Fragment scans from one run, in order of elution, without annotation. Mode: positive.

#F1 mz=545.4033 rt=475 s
>20%: [545.4006]
<5%: [545.3065]

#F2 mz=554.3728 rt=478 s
>20%: [554.3715]
5-20%: [551.6353]
<5%: [517.3212 / 552.6383]

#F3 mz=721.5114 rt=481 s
>20%: [721.5067]
<5%: [184.0759]

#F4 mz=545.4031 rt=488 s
>20%: [545.4026]
<5%: [115.0778]

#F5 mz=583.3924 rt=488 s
>20%: [583.3931]

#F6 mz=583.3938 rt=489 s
>20%: [583.3938]
<5%: [558.0170]

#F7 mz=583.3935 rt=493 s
>20%: [583.3930]
<5%: [558.0201]

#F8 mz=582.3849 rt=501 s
>20%: [180.9894 / 262.9984 / 582.3847]
5-20%: [162.9844 / 216.9871 / 219.0075 / 235.0022 / 244.9885 / 263.9951 / 558.0142]

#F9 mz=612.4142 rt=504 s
>20%: [612.4145]
5-20%: [609.3431]
<5%: [269.1474 / 283.2691 / 610.3469]

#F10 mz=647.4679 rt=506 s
>20%: [647.4723]
5-20%: [310.1620 / 337.1074 / 506.2932 / 612.4120 / 644.0043]

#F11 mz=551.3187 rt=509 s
>20%: [551.3191]
5-20%: [449.2524 / 451.2678 / 477.2505 / 495.2535]
<5%: [393.1903 / 421.1832 / 452.2694 / 549.2971]

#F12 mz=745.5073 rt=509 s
>20%: [184.0743 / 745.5072]
<5%: [185.0759 / 605.5435 / 743.4089]

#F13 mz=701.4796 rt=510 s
>20%: [184.0759 / 701.4795]

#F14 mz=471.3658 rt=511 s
>20%: [471.3673]
<5%: [123.1189 / 179.1066 / 184.8911]

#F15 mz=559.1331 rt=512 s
>20%: [559.1328]
<5%: [311.3011]

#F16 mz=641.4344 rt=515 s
>20%: [641.4338]
5-20%: [311.2914]
<5%: [283.2569 / 638.6180 / 639.4161]

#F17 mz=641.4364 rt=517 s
>20%: [641.4351]
<5%: [283.2685 / 311.2936 / 639.6066]

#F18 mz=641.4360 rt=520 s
>20%: [641.4356]
<5%: [117.0951 / 311.3031 / 638.6098]

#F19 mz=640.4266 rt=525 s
>20%: [640.4278]
5-20%: [283.2680 / 311.2986]
<5%: [637.4317 / 638.6180]

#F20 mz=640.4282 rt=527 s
>20%: [640.4285]
5-20%: [283.2684 / 311.2968]
<5%: [638.6180]

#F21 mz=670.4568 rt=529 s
>20%: [670.4562]
<5%: [667.4000]

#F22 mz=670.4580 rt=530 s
>20%: [670.4586]
<5%: [283.2670]

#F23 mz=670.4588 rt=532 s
>20%: [670.4581]
<5%: [667.3976]

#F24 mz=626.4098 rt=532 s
>20%: [623.0352 / 624.0371]
5-20%: [541.0135 / 626.4141]

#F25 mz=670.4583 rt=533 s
>20%: [670.4577]
<5%: [283.2617 / 311.3027 / 407.2080]

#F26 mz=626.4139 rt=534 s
>20%: [623.0358 / 624.0389]
5-20%: [541.0110 / 626.4140]

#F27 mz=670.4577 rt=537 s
>20%: [670.4571]
<5%: [441.2592]

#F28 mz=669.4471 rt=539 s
>20%: [669.4490]
<5%: [311.2946 / 666.7577]

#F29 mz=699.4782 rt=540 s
>20%: [699.4783]
5-20%: [184.0762]

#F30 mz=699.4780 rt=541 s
>20%: [699.4768]
5-20%: [184.0752]
<5%: [337.1146 / 380.7423]

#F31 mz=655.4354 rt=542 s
>20%: [655.4368]
5-20%: [632.4327]

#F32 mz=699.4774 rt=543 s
>20%: [699.4769]
5-20%: [184.0751]
<5%: [117.0938 / 429.2859]

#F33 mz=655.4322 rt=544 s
>20%: [655.4364]
5-20%: [632.4367]
<5%: [632.9360 / 653.4621]

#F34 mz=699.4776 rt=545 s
>20%: [699.4785]
<5%: [184.0754]

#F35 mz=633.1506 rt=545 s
>20%: [633.1518]
<5%: [223.0662 / 224.0661 / 268.0003 / 268.9960 / 286.0173 / 299.0646 / 301.0616 / 355.0669 / 357.0699 / 358.0686 / 372.1004 / 373.1042 / 431.0883]

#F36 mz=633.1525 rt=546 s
>20%: [633.1517]
<5%: [223.0667 / 224.0676 / 299.0595 / 355.0706 / 356.0737 / 357.0731]

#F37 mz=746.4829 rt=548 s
>20%: [184.0755 / 746.4826]
5-20%: [184.8941 / 185.0800 / 603.5347 / 604.5348]
<5%: [125.0061]

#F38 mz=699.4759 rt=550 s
>20%: [184.0753 / 699.4766]
<5%: [438.2850]

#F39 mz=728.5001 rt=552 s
>20%: [728.4982]
5-20%: [724.9725 / 725.4802]
<5%: [184.0759]

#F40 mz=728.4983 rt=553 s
>20%: [728.4990]
<5%: [184.0765 / 724.9708 / 725.4718 / 725.5696 / 725.9577 / 726.4853]

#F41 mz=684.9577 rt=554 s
>20%: [684.9544]
5-20%: [661.4419 / 661.9570 / 681.4396]
<5%: [295.0203 / 544.6110 / 632.4333 / 682.4418]

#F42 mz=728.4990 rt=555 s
>20%: [728.4991]
<5%: [184.0743 / 284.8140 / 724.9741 / 725.4802 / 726.1672 / 726.5256]

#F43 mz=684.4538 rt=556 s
>20%: [684.4558]
5-20%: [680.9494 / 681.4455]
<5%: [446.7170 / 661.4412]

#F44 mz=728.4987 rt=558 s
>20%: [728.4985]
<5%: [184.0759 / 337.1091 / 338.1082 / 725.4833 / 726.5108]

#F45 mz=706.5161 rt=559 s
>20%: [184.0755]
5-20%: [99.0811 / 115.0773 / 117.0924 / 157.1271 / 175.1348 / 184.8889 / 185.0768 / 233.1750]
<5%: [87.0455 / 108.0884 / 137.1098 / 349.2550]

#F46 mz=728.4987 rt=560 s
>20%: [728.4982]
<5%: [184.0735 / 337.1063 / 725.4933 / 725.8403]

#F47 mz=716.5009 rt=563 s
>20%: [713.4744 / 713.9789 / 714.4803]
5-20%: [115.0778 / 184.0792 / 329.1951 / 387.2366 / 445.2695 / 561.3641 / 575.5394 / 690.4826 / 714.9900]
<5%: [505.3413 / 679.4627]

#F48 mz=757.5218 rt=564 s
>20%: [184.0756 / 757.5194]
<5%: [125.0012 / 185.0791 / 284.8125]

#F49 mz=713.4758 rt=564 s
>20%: [713.4750]
5-20%: [690.4785 / 690.9700]
<5%: [387.2267]

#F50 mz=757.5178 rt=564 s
>20%: [184.0753 / 757.5197]
<5%: [86.0984]

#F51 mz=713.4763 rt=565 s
>20%: [713.4728]
5-20%: [284.8221]
<5%: [97.0682 / 115.0817 / 184.0727 / 190.9046 / 690.4717 / 691.4664]

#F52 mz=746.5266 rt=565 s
>20%: [117.0946 / 184.0761 / 389.2539]
5-20%: [157.1072 / 175.1344 / 185.0777 / 447.2994 / 505.3358 / 563.3879 / 603.5353 / 604.5464 / 621.4156 / 679.4600 / 737.5085]

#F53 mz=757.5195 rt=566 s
>20%: [757.5191]
5-20%: [184.0752]
<5%: [185.0805 / 284.8160]

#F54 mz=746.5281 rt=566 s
>20%: [184.0753 / 389.2533 / 447.2973 / 563.3777]
5-20%: [117.0940 / 157.1211 / 175.1356 / 186.1251 / 313.1974 / 331.2127 / 505.3404 / 603.5316 / 621.4169 / 737.4976]

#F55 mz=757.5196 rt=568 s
>20%: [757.5192]
5-20%: [184.0757]

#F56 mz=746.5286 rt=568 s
>20%: [115.0781 / 117.0938 / 157.1250 / 175.1335 / 184.0746 / 233.1779 / 389.2545 / 447.2939 / 505.3364 / 563.3802 / 621.4210 / 679.4615 / 680.4675 / 737.4987]

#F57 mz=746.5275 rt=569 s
>20%: [115.0776 / 117.0927 / 175.1352 / 184.0748 / 233.1763 / 331.2120 / 389.2526 / 447.2953 / 448.2953 / 505.3372 / 563.3813 / 621.4175 / 679.4624 / 737.5031]

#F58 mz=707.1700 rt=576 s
>20%: [707.1700]
<5%: [184.0758 / 223.0647 / 225.0528 / 285.0102 / 299.0687 / 301.0601 / 343.0200 / 355.0686 / 356.0745 / 357.0697 / 361.0266 / 373.0982 / 431.0925]

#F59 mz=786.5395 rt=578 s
>20%: [184.0759 / 786.5403]
<5%: [185.0778 / 284.8182 / 784.5837]

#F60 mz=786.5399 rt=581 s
>20%: [786.5397]
5-20%: [184.0760]

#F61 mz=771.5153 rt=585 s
>20%: [447.2949 / 505.3389 / 771.5160]
5-20%: [117.0926 / 175.1350 / 186.1254 / 387.2332 / 389.2526 / 445.2832 / 503.3224 / 561.3611 / 563.3724 / 621.4125 / 679.4651]

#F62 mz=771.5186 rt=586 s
>20%: [771.5150]
5-20%: [115.0767 / 175.1374 / 184.0777 / 313.2023 / 389.2501 / 447.2960 / 505.3370 / 563.3868 / 679.4567 / 737.5057 / 748.5240]
<5%: [445.2756 / 503.3286]

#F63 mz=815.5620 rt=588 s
>20%: [815.5605]
<5%: [814.5687 / 814.9631 / 815.0377 / 815.8375]

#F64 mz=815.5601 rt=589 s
>20%: [815.5613]
<5%: [184.0744 / 268.8185 / 284.8152]

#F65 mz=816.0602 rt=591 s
>20%: [816.0612]
5-20%: [814.5491]
<5%: [184.0765]

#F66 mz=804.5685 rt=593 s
>20%: [115.0768 / 117.0931 / 157.1070 / 157.1219 / 175.1343 / 186.1258 / 233.1770 / 389.2541 / 447.2955 / 505.3380 / 563.3773 / 621.4193 / 679.4583 / 737.5031]

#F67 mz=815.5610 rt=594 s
>20%: [815.5601]
5-20%: [814.5535 / 815.0551]

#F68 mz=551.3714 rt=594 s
>20%: [551.3722]
5-20%: [175.0695 / 184.8942 / 247.0552 / 298.3503]
<5%: [190.9966 / 389.2558]

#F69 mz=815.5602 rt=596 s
>20%: [815.5610]
<5%: [813.5439]

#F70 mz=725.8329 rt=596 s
>20%: [725.8316]
5-20%: [685.4505 / 722.5541]
<5%: [190.9067]

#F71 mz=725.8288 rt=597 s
>20%: [725.8304]
5-20%: [685.4412 / 722.5517]

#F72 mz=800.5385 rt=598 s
>20%: [800.5349]
5-20%: [115.0774 / 117.0924 / 175.1338 / 331.2075 / 389.2541 / 447.2960 / 505.3362 / 563.3787 / 621.4186 / 679.4664 / 680.4642 / 737.4934 / 795.5439]

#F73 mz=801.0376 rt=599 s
>20%: [801.0374]
5-20%: [115.0744 / 117.0925 / 157.1028 / 157.1247 / 175.1367 / 233.1762 / 389.2601 / 447.2951 / 448.3019 / 505.3394 / 563.3778 / 621.4210 / 679.4747]

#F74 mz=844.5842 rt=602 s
>20%: [844.5792]
5-20%: [842.2493]
<5%: [80.9506 / 841.5750 / 841.6401 / 841.9206 / 842.5804 / 842.9213]

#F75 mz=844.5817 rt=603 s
>20%: [844.5804]
<5%: [284.8136 / 447.2899 / 505.3380 / 841.5770 / 841.9178 / 842.2492 / 842.5793 / 842.9197]

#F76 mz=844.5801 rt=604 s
>20%: [844.5815]
<5%: [841.5760 / 841.9106 / 842.2452 / 842.5698]

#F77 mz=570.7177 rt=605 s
>20%: [570.7173]
<5%: [115.9687 / 203.0938 / 505.3286 / 569.0534]

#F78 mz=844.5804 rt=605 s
>20%: [844.5811]
<5%: [841.5878 / 841.9112 / 842.2587]

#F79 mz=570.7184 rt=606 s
>20%: [570.7180]
<5%: [247.0525 / 284.2899 / 307.1077 / 563.3798]

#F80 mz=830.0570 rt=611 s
>20%: [117.0933 / 447.2949 / 505.3294 / 621.4180 / 795.5461 / 830.0578]
5-20%: [175.1327 / 313.2028 / 389.2520 / 561.3573 / 563.3772 / 622.4247 / 679.4542 / 737.5041]

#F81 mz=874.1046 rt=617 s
>20%: [874.1046]
5-20%: [872.5964]
<5%: [871.6030 / 872.0709]

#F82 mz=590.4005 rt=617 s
>20%: [590.3989]
<5%: [117.9617 / 133.9830 / 247.0452 / 366.1466 / 423.1888 / 447.3103 / 563.3691 / 587.5446]

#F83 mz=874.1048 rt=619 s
>20%: [874.1040]
5-20%: [872.5935]
<5%: [190.9055]

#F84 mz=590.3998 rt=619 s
>20%: [590.3989]
<5%: [290.1554 / 389.2594 / 563.3715]

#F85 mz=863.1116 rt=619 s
>20%: [115.0765 / 117.0935 / 157.1047 / 157.1233 / 175.1351 / 186.1252 / 389.2525 / 447.2947 / 505.3345 / 563.3777 / 621.4188 / 679.4583 / 737.5016 / 795.5469]

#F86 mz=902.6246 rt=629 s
>20%: [902.6213]
<5%: [64.9805 / 900.6207 / 901.1210]

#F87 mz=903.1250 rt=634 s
>20%: [903.1245]
5-20%: [901.6203]
<5%: [117.0922 / 175.1370 / 331.2145 / 389.2543 / 505.3427 / 679.4654 / 737.5030]

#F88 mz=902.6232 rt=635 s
>20%: [902.6217]
<5%: [621.4034 / 795.5359]

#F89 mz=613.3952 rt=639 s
>20%: [609.7474 / 610.0812 / 610.4163 / 610.7493]
5-20%: [191.0231 / 307.1028 / 355.0693 / 356.0717 / 505.3409 / 610.3490]
<5%: [203.0951 / 285.0123 / 611.0875]

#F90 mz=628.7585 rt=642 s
>20%: [628.7572]
5-20%: [223.0651 / 232.1162 / 282.0487 / 355.0660 / 625.0408 / 625.3224]

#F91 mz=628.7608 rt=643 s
>20%: [628.7595]
5-20%: [355.0714]
<5%: [115.0761 / 190.9058 / 285.0099 / 625.0116 / 626.0360]

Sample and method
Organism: Homo sapiens
Instrument: maXis
Treatment: after probiotic supplement
Clinical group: pregnant
Material: vaginal swab
Method: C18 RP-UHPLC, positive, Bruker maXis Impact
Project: Seed - Probiotic Supplement During Pregnancy
Repository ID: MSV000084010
